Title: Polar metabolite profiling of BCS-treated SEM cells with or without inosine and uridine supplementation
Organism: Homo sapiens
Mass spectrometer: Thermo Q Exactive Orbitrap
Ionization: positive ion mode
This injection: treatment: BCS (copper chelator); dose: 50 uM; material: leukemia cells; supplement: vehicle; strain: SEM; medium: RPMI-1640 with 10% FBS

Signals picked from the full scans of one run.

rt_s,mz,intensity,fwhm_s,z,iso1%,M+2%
488,335.091,3.3e5,20,-,-,-
488,176.067,2.9e5,7,-,-,-
488,419.110,2.4e5,22,-,-,-
488,130.067,2.3e5,21,-,-,-
488,310.039,2.1e5,8,-,-,-
488,667.133,1.9e5,18,-,-,-
488,416.001,1.5e5,33,-,-,-
488,130.030,1.4e5,14,-,-,-
488,130.077,1.2e5,7,-,-,-
488,130.071,1.2e5,13,-,-,-
489,365.105,5.5e5,26,-,-,-
489,626.079,3.8e5,10,-,-,-
489,143.049,3.3e5,16,-,-,-
489,430.064,2.8e5,18,-,-,-
489,751.093,2.1e5,8,-,-,-
489,736.100,2.0e5,10,-,-,-
489,476.070,1.2e5,14,-,-,-
490,108.011,5.8e5,18,-,-,-
490,128.026,3.5e5,15,-,-,-
490,85.052,3.5e5,18,-,-,-
490,473.119,3.1e5,13,-,-,-
490,361.182,3.0e5,25,-,-,-
490,125.984,2.5e5,14,-,-,-
490,633.067,2.0e5,24,-,-,-
490,460.054,2.0e5,18,-,-,-
490,329.005,1.8e5,18,-,-,-
490,811.602,1.3e5,9,-,-,-
491,146.045,5.7e5,21,-,-,-
491,85.028,5.4e5,10,-,-,-
491,193.054,4.3e5,20,-,-,-
491,351.055,4.0e5,21,-,-,-
491,203.066,3.7e5,22,-,-,-
491,399.033,3.5e5,18,-,-,-
491,173.056,3.4e5,20,-,-,-
491,293.097,3.2e5,23,-,-,-
491,540.045,2.4e5,14,-,-,-
491,180.087,2.2e5,11,-,-,-
491,312.092,1.9e5,17,-,-,-
491,500.054,1.8e5,20,-,-,-
491,121.069,1.8e5,10,-,-,-
491,159.113,1.7e5,13,-,-,-
491,173.092,1.2e5,10,-,-,-
492,293.084,4.9e5,22,-,-,-
492,179.044,4.6e5,17,-,-,-
492,363.062,3.9e5,20,-,-,-
492,130.022,3.4e5,17,-,-,-
492,322.076,2.9e5,22,-,-,-
492,301.114,2.8e5,13,-,-,-
492,337.073,2.4e5,20,-,-,-
492,611.085,2.1e5,18,-,-,-
492,264.071,2.1e5,24,-,-,-
492,347.097,2.1e5,17,-,-,-
492,217.082,2.1e5,15,-,-,-
492,147.097,1.9e5,21,-,-,-
492,235.634,1.8e5,15,-,-,-
492,297.081,1.8e5,21,-,-,-
492,147.054,1.7e5,8,-,-,-
492,482.404,1.6e5,13,-,-,-
492,292.102,1.5e5,18,-,-,-
492,308.097,1.5e5,11,-,-,-
492,101.017,1.3e5,13,-,-,-
493,409.076,3.1e5,15,-,-,-
493,130.033,2.3e5,9,-,-,-
493,245.194,1.0e5,13,-,-,-
495,111.008,4.8e5,21,-,-,-
495,253.091,4.2e5,21,-,-,-
495,567.056,3.7e5,20,-,-,-
495,215.066,3.1e5,18,-,-,-
495,485.075,2.6e5,21,-,-,-
495,321.079,2.3e5,20,-,-,-
495,758.566,2.2e5,8,-,-,-
495,413.037,2.1e5,14,-,-,-
495,130.036,2.0e5,21,-,-,-
495,380.088,1.9e5,17,-,-,-
496,486.072,7.1e5,24,1,23,-
496,323.060,3.5e5,16,-,-,-
496,115.039,2.3e5,20,-,-,-
496,477.084,2.0e5,9,-,-,-
496,154.050,2.0e5,21,-,-,-
496,708.487,1.3e5,6,-,-,-
496,738.131,1.2e5,8,-,-,-
496,502.067,1.2e5,14,-,-,-
496,450.105,1.2e5,17,-,-,-
496,197.044,1.2e5,14,-,-,-
496,188.176,1.2e5,8,-,-,-
497,166.071,7.7e5,20,-,-,-
497,276.071,5.5e5,21,-,-,-
497,204.044,3.5e5,22,-,-,-
497,375.052,2.7e5,20,-,-,-
497,230.027,2.4e5,21,-,-,-
497,333.569,2.1e5,10,-,-,-
497,249.060,2.1e5,16,-,-,-
497,377.028,2.0e5,16,-,-,-
497,354.336,2.0e5,17,-,-,-
497,248.076,1.9e5,22,-,-,-
497,239.139,1.8e5,15,-,-,-
497,620.435,1.8e5,14,-,-,-
497,240.048,1.7e5,16,-,-,-
497,306.263,1.5e5,8,-,-,-
497,323.144,1.5e5,15,-,-,-
497,144.065,1.5e5,17,-,-,-
497,72.044,8.4e4,13,-,-,-
498,206.066,5.2e5,17,-,-,-
498,324.092,4.2e5,11,-,-,-
498,393.082,3.8e5,16,-,-,-
498,128.034,3.7e5,22,-,-,-
498,386.092,2.6e5,14,-,-,-
498,389.011,2.4e5,18,-,-,-
498,134.045,2.1e5,13,-,-,-
498,472.129,1.7e5,13,-,-,-
498,272.043,1.7e5,17,-,-,-
498,138.055,1.5e5,33,-,-,-
498,744.091,1.5e5,14,-,-,-
498,144.029,1.5e5,16,-,-,-
498,366.066,1.4e5,8,-,-,-
498,275.087,1.4e5,6,-,-,-
498,218.995,1.1e5,8,-,-,-
499,379.086,7.8e5,22,-,-,-
499,214.032,4.3e5,18,-,-,-
499,398.016,3.5e5,14,-,-,-
499,218.066,3.0e5,14,-,-,-
499,145.097,2.9e5,10,-,-,-
499,461.016,2.8e5,15,-,-,-
499,395.027,2.2e5,9,-,-,-
499,213.122,2.0e5,13,-,-,-
499,214.995,1.7e5,20,-,-,-
499,271.043,1.6e5,8,-,-,-
499,449.089,1.4e5,6,-,-,-
499,358.097,1.4e5,9,-,-,-
499,304.066,1.1e5,13,-,-,-
500,159.029,6.8e5,20,-,-,-
500,435.020,5.3e5,14,-,-,-
500,418.961,3.4e5,14,-,-,-
500,416.059,3.3e5,21,-,-,-
500,433.094,3.1e5,23,-,-,-
500,245.076,3.1e5,8,-,-,-
500,97.028,2.9e5,30,-,-,-
500,268.102,2.8e5,38,-,-,-
500,431.059,2.6e5,9,-,-,-
500,305.050,2.2e5,21,-,-,-
500,391.047,2.1e5,15,-,-,-
500,593.041,1.5e5,10,-,-,-
500,103.058,1.4e5,16,-,-,-
500,305.086,1.4e5,10,-,-,-
500,409.089,1.4e5,8,-,-,-
500,72.081,1.3e5,8,-,-,-
502,342.102,7.6e5,20,-,-,-
502,165.087,6.4e5,10,-,-,-
502,743.088,5.2e5,13,-,-,-
502,347.058,5.1e5,24,-,-,-
502,291.068,3.8e5,30,-,-,-
502,136.039,3.3e5,45,-,-,-
502,98.983,3.0e5,6,-,-,-
502,340.087,2.9e5,11,-,-,-
502,415.084,2.7e5,8,-,-,-
502,426.104,2.4e5,7,-,-,-
502,320.060,2.1e5,20,-,-,-
502,357.081,1.7e5,13,-,-,-
502,131.162,1.6e5,17,-,-,-
502,364.055,1.4e5,10,-,-,-
502,284.028,1.2e5,9,-,-,-
502,267.097,1.0e5,8,-,-,-
503,493.110,7.2e5,13,-,-,-
503,87.044,6.3e5,15,-,-,-
503,134.058,3.6e5,10,-,-,-
503,345.042,3.6e5,10,-,-,-
503,742.091,3.0e5,10,-,-,-
503,363.052,2.9e5,15,-,-,-
503,329.047,2.4e5,11,-,-,-
503,157.061,1.9e5,17,-,-,-
503,284.097,1.5e5,16,-,-,-
504,551.073,4.9e5,21,-,-,-
504,294.081,4.4e5,11,-,-,-
504,71.073,3.1e5,8,-,-,-
504,552.100,2.8e5,9,-,-,-
504,492.114,2.8e5,11,-,-,-
504,119.086,2.7e5,38,-,-,-
505,86.096,6.1e5,6,-,-,-
505,227.102,2.2e5,9,-,-,-
505,384.114,2.1e5,8,-,-,-
505,508.055,1.9e5,8,-,-,-
506,74.024,5.0e5,17,-,-,-
506,355.067,3.3e5,8,-,-,-
506,80.973,2.9e5,9,-,-,-
507,155.042,7.9e5,9,-,-,-
507,375.040,7.8e5,33,1,23,-
507,227.114,4.0e5,8,-,-,-
507,166.062,3.2e5,16,-,-,-
507,332.078,3.1e5,11,-,-,-
507,414.104,2.8e5,19,-,-,-
507,420.071,2.6e5,10,-,-,-
507,166.026,2.1e5,22,-,-,-
508,507.114,5.1e5,10,-,-,-
508,566.104,3.7e5,6,-,-,-
508,120.044,3.4e5,29,-,-,-
508,331.069,3.2e5,6,-,-,-
508,498.108,2.2e5,9,-,-,-
508,488.358,2.1e5,69,-,-,-
510,368.090,6.8e5,11,-,-,-
510,89.055,5.8e5,9,-,-,-
